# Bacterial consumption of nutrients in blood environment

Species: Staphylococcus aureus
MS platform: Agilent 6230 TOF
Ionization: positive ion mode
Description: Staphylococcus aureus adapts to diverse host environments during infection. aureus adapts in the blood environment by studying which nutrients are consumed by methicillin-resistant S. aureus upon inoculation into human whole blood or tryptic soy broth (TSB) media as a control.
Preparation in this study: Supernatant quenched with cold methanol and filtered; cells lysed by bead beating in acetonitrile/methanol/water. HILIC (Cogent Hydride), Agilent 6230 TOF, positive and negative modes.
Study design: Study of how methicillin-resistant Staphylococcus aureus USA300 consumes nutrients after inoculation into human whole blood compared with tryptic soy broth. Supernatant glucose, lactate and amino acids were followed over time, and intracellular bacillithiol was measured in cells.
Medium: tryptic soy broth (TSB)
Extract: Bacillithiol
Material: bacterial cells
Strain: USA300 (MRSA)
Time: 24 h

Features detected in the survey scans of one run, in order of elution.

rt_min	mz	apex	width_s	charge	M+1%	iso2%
1.75	245.141	3.6e4	8	1	21	-
1.75	76.041	1.9e4	7	-	-	-
1.75	244.139	1.2e4	8	-	-	-
1.75	552.351	1.0e4	10	-	-	-
1.75	460.296	9.2e3	85	-	-	-
1.75	325.231	8.7e3	68	-	-	-
1.75	704.515	8.6e3	5	-	-	-
1.75	709.484	8.6e3	5	-	-	-
1.75	681.481	6.4e3	5	-	-	-
1.77	377.244	3.8e4	5	-	-	-
1.77	219.104	3.3e4	7	-	-	-
1.77	439.110	2.5e4	8	-	-	-
1.77	235.151	1.1e4	83	-	-	-
1.77	319.145	9.4e3	29	-	-	-
1.77	191.159	9.2e3	5	-	-	-
1.77	461.091	8.5e3	8	-	-	-
1.77	316.110	7.4e3	6	-	-	-
1.77	437.246	7.4e3	7	-	-	-
1.78	151.045	4.4e4	6	-	-	-
1.78	645.266	2.7e4	6	-	-	-
1.78	825.218	2.1e4	245	-	-	-
1.78	308.131	1.4e4	5	-	-	-
1.78	705.272	1.1e4	236	-	-	-
1.78	518.351	9.5e3	19	-	-	-
1.78	363.211	8.2e3	5	-	-	-
1.78	391.285	7.7e3	22	-	-	-
1.80	792.606	1.4e4	134	1	66	-
1.80	395.364	7.5e3	255	-	-	-
1.80	756.416	7.4e3	179	-	-	-
1.80	762.561	7.0e3	5	-	-	-
1.80	299.126	6.9e3	5	-	-	-
1.80	767.516	6.7e3	4	-	-	-
1.80	78.055	6.6e3	10	-	-	-
1.80	142.104	6.5e3	7	-	-	-
1.82	226.076	3.5e4	11	-	-	-
1.82	320.142	2.0e4	8	-	-	-
1.82	72.044	1.7e4	7	-	-	-
1.82	393.218	1.4e4	11	-	-	-
1.82	395.169	1.3e4	11	-	-	-
1.82	340.157	1.3e4	5	-	-	-
